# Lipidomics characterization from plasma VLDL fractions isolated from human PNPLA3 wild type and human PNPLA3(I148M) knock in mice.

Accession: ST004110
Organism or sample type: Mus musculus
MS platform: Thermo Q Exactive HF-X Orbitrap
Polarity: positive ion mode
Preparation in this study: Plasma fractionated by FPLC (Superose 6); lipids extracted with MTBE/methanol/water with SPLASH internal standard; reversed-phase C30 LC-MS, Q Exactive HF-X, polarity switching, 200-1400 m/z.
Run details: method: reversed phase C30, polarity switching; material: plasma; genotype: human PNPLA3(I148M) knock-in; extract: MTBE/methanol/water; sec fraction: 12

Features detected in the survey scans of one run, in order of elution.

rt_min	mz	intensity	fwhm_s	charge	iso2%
22.61	993.068	2.1e5	40	-	-
22.61	221.101	1.8e5	18	-	-
22.61	339.250	1.2e5	10	-	-
22.63	350.266	3.9e5	87	-	-
22.63	415.211	3.3e5	80	-	-
22.63	243.019	1.5e5	6	-	-
22.63	381.340	1.4e5	15	-	-
22.63	291.254	1.4e5	8	-	-
22.64	231.120	1.9e5	8	-	-
22.64	406.293	1.9e5	84	-	-
22.64	320.256	1.9e5	37	-	-
22.64	933.868	1.7e5	4	-	-
22.64	235.117	1.4e5	9	-	-
22.66	452.358	2.0e5	80	-	-
22.66	227.187	1.6e5	13	-	-
22.66	440.314	1.2e5	3	-	-
22.67	279.144	1.7e5	12	-	-
22.67	1022.103	1.7e5	25	-	-
22.67	205.075	1.4e5	9	-	-
22.67	267.143	1.3e5	5	-	-
22.67	249.133	1.2e5	6	-	-
22.67	245.161	1.2e5	5	-	-
22.67	228.146	1.2e5	11	-	-
22.68	890.855	2.4e5	5	-	-
22.68	547.289	1.8e5	24	-	-
22.68	701.729	1.5e5	11	-	-
22.68	908.973	1.5e5	7	-	-
22.70	212.176	1.9e5	58	-	-
22.70	213.171	1.4e5	10	-	-
22.73	272.970	2.9e5	174	-	-
22.73	717.725	2.6e5	8	-	-
22.73	263.187	1.5e5	13	-	-
22.74	679.635	3.4e5	43	-	-
22.74	290.234	2.9e5	20	-	-
22.74	477.478	2.5e5	31	-	-
22.74	371.102	2.4e5	10	-	-
22.74	340.332	2.2e5	225	-	-
22.74	313.996	2.1e5	134	-	-
22.74	1000.903	2.1e5	7	-	-
22.74	561.572	2.1e5	6	-	-
22.74	266.196	2.1e5	145	-	-
22.74	271.176	1.9e5	63	-	-
22.74	311.208	1.9e5	10	-	-
22.74	306.300	1.6e5	8	-	-
22.74	682.486	1.3e5	6	-	-
22.76	231.094	3.9e5	62	-	-
22.76	916.869	3.7e5	8	1	-
22.76	338.217	3.7e5	11	-	-
22.76	684.612	3.6e5	14	-	-
22.76	267.157	3.1e5	70	-	-
22.76	563.534	2.8e5	16	-	-
22.76	371.315	2.6e5	8	-	-
22.76	235.130	2.3e5	64	-	-
22.76	355.368	2.2e5	10	-	-
22.76	277.202	2.1e5	11	-	-
22.76	791.690	2.0e5	49	-	-
22.76	368.316	1.9e5	11	-	-
22.76	256.227	1.9e5	12	-	-
22.76	257.114	1.7e5	7	-	-
22.76	211.097	1.7e5	5	-	-
22.76	496.384	1.6e5	16	-	-
22.76	325.198	1.6e5	10	-	-
22.76	438.337	1.6e5	9	-	-
22.77	313.288	3.7e5	4	-	-
22.77	658.652	3.6e5	4	-	-
22.77	279.093	3.5e5	18	-	-
22.77	713.656	3.4e5	14	-	-
22.77	964.911	3.4e5	61	-	-
22.77	245.226	2.9e5	4	-	-
22.77	505.509	2.9e5	23	-	-
22.77	261.258	2.7e5	6	-	-
22.77	638.627	2.7e5	18	-	-
22.77	221.226	2.5e5	3	-	-
22.77	285.258	2.4e5	3	-	-
22.77	329.245	2.4e5	14	-	-
22.77	225.207	2.0e5	10	-	-
22.77	537.506	1.9e5	25	-	-
22.77	278.160	1.5e5	40	-	-
22.77	466.406	1.3e5	5	-	-
22.77	687.661	1.3e5	5	-	-
22.77	238.192	1.2e5	10	-	-
22.79	729.657	3.6e5	273	1	-
22.79	332.149	3.5e5	9	-	-
22.79	209.154	3.5e5	38	-	-
22.79	363.310	3.3e5	192	-	-
22.79	211.180	3.1e5	140	-	-
22.79	224.869	2.9e5	15	-	-
22.79	279.158	2.7e5	7	-	-
22.79	565.537	2.7e5	15	-	-
22.79	214.180	2.5e5	68	-	-
22.79	446.342	2.5e5	11	-	-
22.79	995.986	2.5e5	3	-	-
22.79	481.444	2.3e5	7	-	-
22.79	235.242	2.1e5	3	-	-
22.79	222.171	2.1e5	26	-	-
22.79	364.305	2.1e5	10	-	-
22.79	702.689	2.0e5	4	-	-
22.79	269.211	2.0e5	5	-	-
22.79	212.139	1.9e5	18	-	-
22.79	217.120	1.8e5	110	-	-
